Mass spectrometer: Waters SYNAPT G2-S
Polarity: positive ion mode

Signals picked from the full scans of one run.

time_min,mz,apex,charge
9.34,389.272,1.9e4,-
9.39,605.549,2.0e4,-
9.49,663.454,4.8e5,1
9.49,701.410,4.6e4,1
9.49,685.436,4.4e4,1
9.49,551.329,3.9e4,1
9.54,768.554,6.3e6,1
9.54,627.535,3.1e6,1
9.54,341.305,5.8e5,1
9.54,790.536,5.3e5,1
9.54,806.509,2.0e5,1
9.54,607.391,9.0e4,1
9.54,828.491,7.5e4,1
9.54,844.465,6.7e4,1
9.54,812.519,5.7e4,1
9.54,269.227,4.2e4,-
9.59,603.534,1.8e4,-
9.87,694.634,1.6e4,1
9.92,744.553,2.3e5,1
9.92,603.535,2.2e5,1
9.92,874.572,3.4e4,1
9.92,766.535,2.7e4,1
9.97,812.616,3.0e6,1
9.97,850.572,5.3e5,1
9.97,834.598,3.5e5,1
9.97,836.613,1.7e5,1
9.97,774.601,4.9e4,1
9.97,184.074,4.3e4,-
9.97,858.597,2.1e4,-
9.97,791.497,1.8e4,-
10.40,679.469,2.6e4,1
10.68,770.565,1.7e4,-
10.84,838.632,5.1e4,1
10.84,876.587,1.6e4,1
10.89,812.616,1.3e5,1
10.89,850.572,3.8e4,1
10.89,834.599,2.0e4,1
10.89,523.472,1.6e4,1
10.94,550.628,3.6e5,1
10.94,759.637,4.7e4,1
